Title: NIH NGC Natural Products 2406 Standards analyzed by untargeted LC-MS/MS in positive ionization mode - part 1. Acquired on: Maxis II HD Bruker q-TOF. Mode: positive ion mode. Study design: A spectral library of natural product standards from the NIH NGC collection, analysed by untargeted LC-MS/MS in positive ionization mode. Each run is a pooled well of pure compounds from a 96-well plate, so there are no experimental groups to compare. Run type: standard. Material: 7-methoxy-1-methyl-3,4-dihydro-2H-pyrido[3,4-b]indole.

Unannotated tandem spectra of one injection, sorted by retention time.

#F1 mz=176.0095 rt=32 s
86.004 , 33; 86.997 , 14; 95.009 , 100; 95.998 , 6; 104.014 , 35; 106.994 , 7; 110.109 , 6; 116.006 , 39;
116.995 , 7; 118.000 , 6; 125.010 , 14; 146.006 , 5

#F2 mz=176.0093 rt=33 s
77.989 , 15; 86.002 , 35; 86.989 , 26; 95.010 , 100; 95.072 , 12; 95.994 , 16; 102.954 , 6; 104.015 , 96;
104.936 , 4; 107.000 , 9; 113.018 , 10; 116.005 , 44; 125.009 , 22; 136.959 , 9; 137.001 , 9; 146.004 , 22;
152.989 , 9

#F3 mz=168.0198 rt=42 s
79.003 , 11; 84.004 , 10; 84.959 , 33; 90.995 , 11; 91.128 , 16; 99.011 , 10; 100.001 , 100; 100.992 , 20;
101.975 , 9; 101.998 , 32; 102.994 , 16; 103.017 , 28; 108.016 , 50; 109.007 , 32; 111.003 , 82; 121.982 , 16;
122.976 , 13; 138.016 , 36; 138.991 , 21; 139.988 , 10; 152.004 , 11; 156.999 , 14

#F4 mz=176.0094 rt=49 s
76.905 , 7; 77.000 , 13; 79.019 , 7; 86.003 , 53; 86.991 , 14; 95.009 , 100; 96.005 , 11; 102.950 , 5;
103.988 , 10; 104.014 , 20; 104.065 , 10; 105.009 , 21; 116.007 , 39; 125.011 , 11; 146.009 , 14

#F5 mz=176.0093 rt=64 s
76.989 , 5; 80.919 , 19; 86.003 , 15; 86.991 , 26; 94.981 , 13; 95.010 , 100; 97.996 , 14; 100.981 , 10;
102.077 , 11; 104.017 , 48; 105.013 , 6; 107.000 , 29; 108.997 , 12; 116.006 , 47; 116.990 , 10; 118.989 , 9;
125.015 , 13

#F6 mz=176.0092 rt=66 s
76.999 , 10; 86.004 , 14; 86.993 , 12; 95.010 , 100; 96.002 , 24; 98.990 , 14; 100.989 , 8; 104.014 , 69;
105.012 , 9; 107.001 , 17; 107.991 , 8; 109.989 , 7; 113.019 , 9; 116.006 , 24; 117.999 , 8; 118.950 , 4;
125.012 , 4; 136.961 , 7; 146.005 , 17

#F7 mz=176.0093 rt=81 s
77.022 , 15; 86.004 , 43; 86.994 , 15; 94.959 , 8; 95.010 , 100; 95.091 , 6; 95.997 , 24; 104.014 , 68;
105.919 , 21; 109.138 , 16; 116.006 , 98; 125.010 , 33; 146.007 , 33

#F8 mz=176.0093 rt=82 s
77.988 , 12; 86.003 , 19; 92.986 , 9; 95.008 , 100; 95.069 , 8; 95.992 , 12; 97.004 , 11; 100.938 , 15;
104.016 , 75; 107.005 , 7; 109.988 , 11; 116.007 , 43; 125.012 , 22

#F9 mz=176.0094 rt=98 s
79.022 , 5; 85.980 , 10; 86.005 , 5; 86.993 , 20; 95.009 , 100; 95.989 , 6; 96.997 , 5; 99.001 , 10;
104.016 , 28; 107.002 , 7; 116.005 , 32; 116.995 , 5; 118.001 , 5; 125.012 , 10; 134.977 , 5; 146.007 , 6;
154.970 , 6

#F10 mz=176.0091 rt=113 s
76.998 , 14; 77.986 , 6; 86.004 , 19; 86.995 , 13; 95.009 , 100; 96.008 , 20; 104.014 , 61; 105.006 , 6;
107.989 , 5; 116.007 , 32; 116.999 , 5; 125.012 , 15; 126.009 , 5; 127.005 , 5; 134.976 , 4; 152.985 , 4

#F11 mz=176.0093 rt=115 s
76.998 , 8; 77.988 , 7; 86.003 , 69; 86.983 , 6; 95.009 , 100; 95.100 , 8; 95.132 , 8; 95.999 , 20;
96.888 , 8; 98.985 , 5; 104.014 , 24; 107.000 , 6; 116.006 , 30; 125.013 , 29; 137.003 , 17; 146.011 , 26

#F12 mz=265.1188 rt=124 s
105.057 , 9; 117.053 , 7; 121.063 , 5; 124.076 , 81; 133.057 , 8; 147.070 , 5; 148.077 , 100; 149.079 , 12;
150.097 , 11; 159.955 , 10; 160.072 , 9; 166.060 , 9; 166.088 , 92; 174.074 , 7; 176.055 , 8; 178.088 , 25;
179.088 , 7; 194.083 , 25; 218.074 , 6

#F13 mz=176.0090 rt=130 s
76.997 , 25; 86.004 , 78; 86.992 , 15; 87.994 , 6; 94.906 , 2; 95.010 , 100; 95.118 , 3; 95.998 , 24;
104.014 , 17; 107.001 , 31; 107.113 , 6; 108.985 , 12; 109.986 , 11; 116.006 , 52; 116.136 , 8; 117.001 , 11;
125.010 , 26; 137.004 , 5; 138.974 , 7; 145.858 , 10; 146.004 , 3

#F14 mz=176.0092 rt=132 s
76.995 , 10; 86.002 , 16; 86.965 , 4; 86.991 , 8; 95.010 , 100; 95.094 , 2; 96.000 , 13; 97.003 , 4;
104.014 , 43; 107.002 , 10; 107.989 , 5; 116.006 , 33; 116.153 , 4; 117.932 , 5; 125.008 , 4; 146.013 , 13;
148.159 , 3

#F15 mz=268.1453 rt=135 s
113.069 , 3; 130.062 , 2; 131.073 , 8; 158.073 , 2; 159.067 , 8; 168.079 , 2; 170.059 , 6; 171.090 , 9;
172.098 , 3; 174.091 , 31; 185.080 , 6; 198.082 , 5; 199.083 , 10; 200.095 , 8; 211.098 , 2; 212.091 , 3;
213.099 , 12; 214.109 , 6; 215.115 , 3; 225.125 , 4; 253.122 , 17; 268.144 , 100

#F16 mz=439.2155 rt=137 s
227.120 , 6; 251.115 , 2; 264.127 , 2; 319.046 , 2; 347.874 , 2; 366.148 , 6; 367.169 , 4; 379.126 , 8;
380.151 , 3; 381.154 , 2; 382.149 , 2; 391.163 , 2; 392.738 , 3; 393.146 , 7; 394.151 , 16; 395.165 , 9;
408.170 , 32; 409.182 , 16; 410.178 , 5; 411.193 , 3; 424.184 , 7; 439.214 , 100

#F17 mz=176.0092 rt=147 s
74.970 , 2; 76.996 , 1; 77.986 , 5; 86.003 , 19; 86.992 , 4; 95.009 , 100; 95.998 , 9; 96.034 , 1;
97.003 , 4; 100.115 , 4; 102.020 , 4; 104.014 , 25; 107.988 , 2; 109.992 , 4; 116.007 , 15; 125.012 , 8

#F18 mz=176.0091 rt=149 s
70.949 , 7; 76.999 , 5; 77.988 , 20; 78.990 , 8; 86.003 , 80; 87.999 , 6; 95.009 , 100; 95.998 , 16;
97.995 , 7; 104.014 , 62; 105.013 , 7; 107.992 , 5; 116.006 , 51; 117.004 , 6; 125.011 , 28; 126.008 , 6;
146.007 , 22

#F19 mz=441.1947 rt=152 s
131.073 , 13; 160.074 , 15; 174.091 , 48; 175.099 , 10; 186.084 , 16; 198.087 , 14; 199.087 , 12; 201.102 , 62;
202.107 , 12; 211.086 , 18; 226.076 , 35; 239.077 , 11; 241.098 , 88; 242.101 , 11; 253.101 , 25; 268.111 , 10;
380.144 , 11; 382.115 , 19; 397.146 , 15; 398.162 , 10; 412.165 , 52; 441.193 , 100

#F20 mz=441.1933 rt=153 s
174.090 , 11; 184.079 , 12; 186.082 , 13; 197.079 , 14; 198.062 , 15; 199.089 , 19; 201.103 , 61; 211.086 , 12;
225.088 , 12; 225.105 , 13; 239.083 , 15; 241.096 , 73; 242.107 , 28; 253.101 , 14; 382.114 , 21; 394.162 , 11;
397.145 , 23; 398.136 , 10; 409.139 , 10; 412.169 , 60; 424.164 , 21; 441.194 , 100

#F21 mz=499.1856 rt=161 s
153.020 , 19; 174.090 , 15; 181.013 , 22; 185.086 , 15; 186.089 , 9; 188.103 , 4; 199.025 , 5; 199.090 , 10;
211.096 , 5; 213.102 , 34; 214.049 , 5; 214.109 , 90; 215.088 , 7; 215.117 , 40; 216.124 , 6; 226.073 , 4;
241.097 , 37; 254.095 , 5; 317.091 , 8; 334.093 , 7; 395.107 , 5; 499.190 , 100

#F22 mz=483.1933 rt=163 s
105.033 , 5; 117.033 , 3; 163.043 , 3; 173.080 , 3; 174.090 , 17; 195.079 , 3; 199.085 , 4; 213.102 , 8;
214.109 , 8; 215.117 , 6; 223.076 , 10; 224.082 , 4; 241.097 , 52; 242.100 , 4; 251.064 , 6; 437.187 , 5;
447.168 , 8; 448.159 , 4; 450.161 , 5; 465.181 , 44; 466.194 , 10; 483.192 , 100

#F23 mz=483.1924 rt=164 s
105.034 , 15; 174.091 , 49; 186.092 , 7; 189.074 , 7; 213.102 , 16; 214.110 , 34; 214.990 , 7; 215.112 , 10;
221.095 , 10; 241.098 , 100; 242.097 , 27; 243.116 , 9; 317.039 , 8; 338.349 , 7; 345.121 , 9; 391.136 , 10;
403.135 , 7; 410.666 , 7; 422.164 , 6; 465.183 , 99; 466.184 , 24; 483.193 , 93

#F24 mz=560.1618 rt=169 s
131.049 , 7; 167.034 , 84; 168.038 , 13; 204.020 , 16; 213.024 , 9; 226.041 , 9; 253.003 , 6; 256.051 , 18;
257.038 , 10; 265.052 , 6; 271.098 , 38; 272.101 , 6; 299.076 , 10; 303.052 , 7; 308.082 , 34; 327.058 , 15;
345.065 , 30; 346.071 , 5; 363.078 , 23; 373.091 , 9; 425.120 , 100; 426.121 , 10

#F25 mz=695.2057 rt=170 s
167.034 , 46; 168.038 , 4; 204.019 , 17; 213.025 , 6; 226.039 , 5; 247.047 , 4; 256.051 , 24; 257.036 , 3;
265.055 , 2; 271.099 , 22; 272.100 , 4; 299.079 , 5; 308.083 , 18; 327.054 , 7; 345.066 , 18; 346.072 , 3;
363.078 , 13; 373.086 , 7; 425.118 , 100; 426.121 , 12; 597.146 , 4; 598.151 , 2

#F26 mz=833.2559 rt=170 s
167.034 , 6; 189.095 , 1; 248.055 , 1; 271.098 , 3; 293.080 , 100; 293.138 , 1; 294.082 , 15; 295.085 , 2;
311.092 , 6; 349.102 , 1; 426.124 , 3; 477.111 , 1; 517.208 , 1; 563.170 , 14; 564.182 , 1

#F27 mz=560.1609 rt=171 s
167.033 , 100; 168.042 , 15; 174.968 , 15; 204.020 , 26; 210.990 , 19; 213.023 , 21; 221.992 , 9; 233.042 , 10;
239.026 , 9; 256.051 , 46; 257.030 , 11; 271.097 , 24; 301.097 , 10; 303.062 , 20; 308.082 , 38; 327.059 , 10;
329.029 , 9; 345.070 , 45; 346.068 , 12; 363.074 , 41; 373.095 , 19; 425.118 , 58

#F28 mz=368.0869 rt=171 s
97.026 , 12; 132.057 , 9; 140.032 , 9; 160.012 , 11; 167.034 , 100; 182.038 , 12; 190.021 , 8; 213.028 , 9;
224.000 , 8; 235.006 , 9; 247.043 , 15; 247.271 , 15; 258.005 , 8; 259.016 , 8; 271.027 , 10; 271.101 , 29;
299.073 , 16; 308.091 , 15; 319.059 , 9; 327.059 , 14; 345.072 , 18; 363.072 , 8

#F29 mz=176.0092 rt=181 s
80.982 , 4; 85.983 , 7; 86.003 , 37; 87.991 , 3; 95.009 , 100; 95.107 , 4; 96.006 , 12; 96.052 , 6;
104.015 , 46; 107.000 , 11; 114.066 , 6; 116.006 , 36; 117.984 , 3; 118.989 , 5; 124.969 , 6; 125.009 , 9;
146.005 , 7

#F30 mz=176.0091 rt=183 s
76.999 , 6; 77.985 , 4; 86.003 , 59; 86.062 , 3; 86.993 , 9; 92.975 , 5; 95.009 , 100; 95.133 , 4;
95.996 , 8; 96.007 , 8; 98.059 , 4; 102.953 , 4; 104.014 , 61; 105.010 , 6; 107.000 , 4; 107.992 , 4;
109.985 , 12; 116.007 , 27; 117.005 , 6; 118.001 , 5; 125.010 , 19; 146.006 , 6

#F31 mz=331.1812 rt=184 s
79.022 , 4; 107.083 , 4; 131.068 , 5; 158.097 , 4; 160.075 , 5; 173.080 , 6; 174.089 , 4; 182.082 , 5;
185.065 , 5; 206.049 , 4; 244.110 , 4; 273.145 , 4; 286.116 , 4; 287.154 , 8; 288.151 , 10; 289.161 , 4;
301.130 , 9; 302.153 , 6; 315.149 , 24; 316.161 , 13; 317.160 , 7; 331.180 , 100

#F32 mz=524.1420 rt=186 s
206.074 , 4; 252.069 , 4; 260.054 , 3; 263.751 , 3; 266.004 , 2; 266.044 , 28; 267.049 , 4; 272.059 , 3;
274.057 , 26; 275.045 , 100; 276.048 , 8; 278.047 , 2; 281.064 , 47; 282.069 , 3; 283.049 , 3; 290.069 , 19;
295.023 , 2; 313.031 , 4; 314.043 , 4; 331.047 , 10; 398.099 , 91; 399.101 , 5

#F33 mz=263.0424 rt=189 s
139.010 , 9; 147.011 , 11; 149.030 , 16; 151.020 , 23; 165.023 , 25; 166.026 , 44; 171.000 , 11; 174.004 , 9;
181.028 , 7; 182.022 , 9; 194.030 , 8; 196.025 , 11; 196.054 , 12; 197.014 , 10; 198.020 , 9; 203.038 , 100;
209.066 , 19; 212.040 , 12; 218.960 , 12; 226.010 , 10; 233.043 , 11; 245.045 , 7

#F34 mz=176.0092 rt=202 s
76.999 , 15; 77.979 , 9; 78.993 , 8; 79.018 , 5; 81.996 , 9; 86.003 , 39; 86.872 , 5; 86.992 , 7;
89.005 , 3; 91.047 , 7; 95.010 , 100; 104.013 , 47; 107.984 , 2; 113.017 , 6; 116.001 , 20; 117.001 , 4;
146.006 , 14

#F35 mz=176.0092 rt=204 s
76.891 , 6; 76.998 , 9; 77.997 , 5; 78.011 , 4; 86.005 , 46; 86.056 , 6; 86.993 , 10; 87.996 , 7;
88.103 , 6; 94.981 , 6; 95.010 , 100; 96.005 , 6; 102.956 , 4; 103.998 , 7; 104.014 , 50; 106.991 , 5;
116.005 , 39; 117.058 , 8; 125.011 , 20; 129.008 , 6; 137.006 , 5; 146.007 , 11

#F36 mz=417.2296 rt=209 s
85.065 , 7; 89.040 , 7; 119.050 , 9; 133.099 , 9; 135.125 , 8; 143.087 , 7; 147.018 , 8; 149.137 , 12;
159.045 , 22; 159.078 , 17; 160.056 , 7; 163.037 , 47; 164.047 , 11; 175.035 , 11; 179.035 , 11; 187.073 , 27;
197.064 , 9; 215.071 , 100; 216.079 , 15; 237.188 , 8; 259.098 , 41; 260.103 , 8

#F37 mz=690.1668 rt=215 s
121.070 , 6; 135.043 , 8; 137.058 , 7; 163.077 , 6; 242.097 , 5; 257.118 , 14; 269.082 , 100; 270.087 , 10;
270.121 , 5; 280.116 , 6; 306.997 , 6; 309.111 , 6; 318.043 , 6; 343.055 , 10; 361.060 , 25; 362.064 , 10;
379.075 , 5; 439.210 , 4; 471.737 , 5; 593.122 , 19; 594.116 , 14; 611.216 , 5

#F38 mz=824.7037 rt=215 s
140.831 , 4; 147.045 , 6; 254.055 , 6; 254.206 , 6; 269.082 , 100; 270.057 , 8; 270.082 , 14; 325.037 , 8;
325.914 , 6; 327.119 , 6; 343.056 , 20; 345.059 , 5; 361.062 , 51; 362.072 , 9; 373.099 , 6; 385.751 , 5;
457.274 , 5; 575.108 , 10; 576.094 , 5; 593.040 , 4; 593.115 , 26; 706.162 , 5

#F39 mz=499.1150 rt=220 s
112.960 , 2; 125.095 , 2; 239.075 , 1; 252.247 , 2; 260.941 , 2; 260.992 , 2; 261.054 , 100; 262.058 , 11;
275.072 , 2; 279.066 , 4; 299.049 , 2; 318.038 , 2; 318.943 , 2; 335.053 , 1; 336.984 , 2; 343.054 , 1;
361.056 , 1; 420.069 , 1; 442.189 , 2; 443.886 , 2; 449.985 , 1; 481.092 , 3

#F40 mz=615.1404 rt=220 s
105.037 , 4; 239.037 , 20; 239.073 , 100; 240.079 , 15; 246.976 , 5; 257.126 , 3; 263.177 , 3; 276.986 , 3;
295.035 , 7; 312.836 , 7; 313.038 , 29; 313.123 , 4; 314.047 , 11; 331.052 , 24; 332.051 , 8; 515.080 , 9;
533.101 , 16; 537.151 , 3; 538.259 , 4; 539.040 , 4; 573.086 , 3; 581.141 , 4

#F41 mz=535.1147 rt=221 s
121.103 , 4; 137.027 , 13; 159.044 , 5; 159.084 , 5; 175.038 , 5; 195.081 , 5; 229.083 , 54; 239.072 , 100;
240.073 , 4; 278.018 , 4; 281.073 , 5; 295.032 , 4; 313.041 , 25; 331.052 , 28; 335.138 , 4; 351.113 , 4;
373.037 , 12; 387.049 , 4; 456.690 , 4; 457.112 , 6; 457.177 , 27; 533.083 , 11

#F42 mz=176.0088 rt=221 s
76.999 , 5; 77.987 , 13; 79.021 , 4; 86.003 , 27; 86.984 , 7; 95.010 , 100; 95.997 , 10; 97.001 , 5;
102.954 , 5; 104.015 , 52; 105.003 , 5; 116.007 , 38; 117.123 , 6; 125.011 , 14; 126.009 , 4; 134.978 , 3;
146.007 , 11

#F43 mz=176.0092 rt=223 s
76.999 , 9; 86.004 , 68; 86.994 , 27; 95.007 , 100; 95.998 , 39; 103.996 , 15; 104.015 , 99; 107.000 , 9;
116.004 , 81; 117.005 , 26; 118.002 , 9; 119.953 , 10; 125.012 , 44; 146.005 , 13

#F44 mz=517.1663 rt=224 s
91.052 , 3; 179.084 , 3; 209.106 , 3; 223.071 , 4; 239.066 , 3; 247.073 , 4; 249.053 , 15; 250.065 , 23;
251.071 , 8; 263.074 , 43; 264.075 , 10; 265.091 , 16; 266.090 , 4; 324.122 , 3; 352.121 , 3; 438.141 , 3;
488.138 , 4; 494.543 , 3; 501.126 , 8; 501.878 , 4; 515.534 , 3; 517.167 , 100

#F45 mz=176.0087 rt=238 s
77.000 , 10; 95.009 , 100; 96.006 , 16; 97.997 , 8; 103.861 , 4; 104.016 , 15; 106.998 , 7; 116.005 , 35;
116.993 , 10; 120.003 , 7; 122.955 , 7; 125.013 , 12; 146.006 , 24

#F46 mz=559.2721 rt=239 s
160.076 , 6; 174.092 , 25; 189.104 , 5; 201.103 , 6; 253.101 , 22; 359.172 , 16; 371.175 , 6; 383.160 , 5;
386.190 , 11; 395.176 , 5; 398.185 , 9; 422.149 , 5; 427.184 , 6; 500.224 , 5; 512.199 , 6; 513.191 , 5;
526.213 , 6; 527.218 , 8; 530.252 , 9; 531.271 , 9; 542.249 , 100; 543.251 , 29

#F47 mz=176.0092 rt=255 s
86.003 , 41; 95.009 , 100; 96.007 , 5; 97.995 , 12; 100.019 , 13; 105.014 , 8; 107.993 , 11; 116.009 , 9;
116.969 , 9; 117.004 , 13; 146.009 , 7

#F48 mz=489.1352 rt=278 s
149.024 , 13; 155.012 , 1; 167.032 , 6; 172.038 , 1; 189.832 , 1; 195.084 , 1; 206.066 , 1; 233.060 , 2;
235.253 , 1; 251.073 , 100; 252.076 , 10; 253.081 , 3; 387.094 , 1; 447.254 , 1; 489.140 , 12

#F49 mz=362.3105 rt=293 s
79.022 , 27; 83.083 , 3; 93.072 , 2; 93.956 , 2; 102.095 , 4; 116.111 , 3; 121.913 , 4; 141.952 , 3;
154.966 , 2; 185.957 , 3; 192.865 , 4; 194.893 , 3; 209.876 , 3; 211.889 , 2; 261.176 , 2; 270.890 , 6;
280.876 , 5; 284.295 , 100; 285.299 , 8; 288.892 , 3; 298.884 , 12; 304.891 , 2

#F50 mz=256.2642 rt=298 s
79.010 , 5; 79.053 , 6; 118.000 , 9; 134.963 , 6; 137.924 , 3; 139.925 , 11; 151.969 , 5; 152.956 , 6;
156.950 , 5; 166.930 , 6; 190.928 , 6; 194.890 , 3; 239.079 , 7; 256.268 , 100

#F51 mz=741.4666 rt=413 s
147.116 , 4; 251.046 , 3; 307.111 , 4; 327.081 , 13; 363.173 , 5; 383.141 , 24; 384.140 , 7; 439.201 , 52;
440.206 , 12; 495.195 , 3; 495.265 , 87; 496.269 , 24; 497.275 , 6; 551.329 , 42; 552.329 , 10; 607.393 , 66;
608.394 , 20; 609.394 , 5; 663.454 , 100; 664.455 , 34; 665.461 , 5; 685.440 , 3

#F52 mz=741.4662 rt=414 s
79.019 , 2; 147.116 , 5; 189.161 , 2; 251.039 , 7; 327.074 , 23; 383.140 , 20; 384.152 , 7; 439.202 , 47;
440.204 , 7; 441.200 , 4; 495.088 , 3; 495.267 , 64; 496.265 , 17; 551.329 , 41; 552.321 , 11; 607.388 , 53;
608.388 , 19; 662.744 , 2; 663.450 , 100; 663.562 , 2; 664.454 , 21; 685.443 , 2

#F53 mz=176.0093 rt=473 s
74.975 , 2; 76.998 , 4; 77.987 , 2; 86.004 , 36; 86.969 , 2; 86.992 , 10; 95.010 , 100; 96.003 , 9;
97.001 , 3; 99.007 , 3; 103.995 , 3; 104.015 , 36; 105.015 , 2; 107.003 , 8; 109.000 , 1; 116.006 , 30;
117.004 , 2; 118.993 , 2; 125.012 , 8; 137.003 , 2; 146.008 , 7; 147.006 , 2

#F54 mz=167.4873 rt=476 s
72.032 , 16; 78.991 , 16; 79.005 , 12; 87.019 , 12; 88.011 , 11; 92.994 , 43; 100.002 , 100; 100.990 , 24;
101.998 , 82; 102.970 , 15; 108.017 , 87; 109.008 , 14; 110.003 , 12; 120.988 , 12; 122.924 , 11; 133.993 , 12;
137.931 , 11; 138.019 , 17; 138.992 , 17; 140.006 , 13; 153.959 , 11; 155.957 , 20

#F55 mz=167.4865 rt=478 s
79.005 , 13; 87.023 , 25; 91.002 , 15; 92.992 , 7; 99.968 , 8; 100.001 , 100; 101.003 , 20; 101.998 , 81;
102.949 , 11; 108.018 , 36; 109.004 , 17; 110.011 , 9; 111.005 , 23; 120.009 , 9; 120.977 , 20; 121.986 , 13;
122.006 , 20; 133.985 , 7; 137.016 , 21; 138.019 , 9; 138.919 , 10; 155.957 , 11

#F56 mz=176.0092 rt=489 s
79.990 , 5; 80.023 , 4; 86.004 , 50; 86.995 , 12; 95.009 , 100; 96.010 , 5; 104.014 , 30; 104.063 , 4;
104.118 , 2; 105.015 , 12; 107.001 , 9; 116.005 , 35; 116.129 , 5; 116.988 , 5; 117.004 , 4; 125.010 , 14;
126.010 , 3; 137.114 , 3; 146.004 , 12

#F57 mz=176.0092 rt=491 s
77.000 , 12; 85.969 , 6; 86.004 , 29; 86.993 , 10; 95.009 , 100; 95.999 , 8; 97.004 , 4; 104.015 , 28;
106.998 , 3; 107.143 , 4; 108.010 , 5; 116.006 , 46; 116.996 , 4; 118.843 , 2; 125.007 , 4; 126.007 , 8;
136.919 , 3; 146.003 , 10

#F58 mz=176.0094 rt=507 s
76.998 , 25; 78.011 , 6; 86.002 , 70; 86.992 , 11; 87.947 , 6; 87.998 , 12; 88.082 , 9; 95.009 , 100;
95.076 , 8; 104.014 , 55; 115.987 , 7; 116.006 , 45; 117.003 , 8; 118.985 , 9; 125.014 , 9; 146.005 , 21
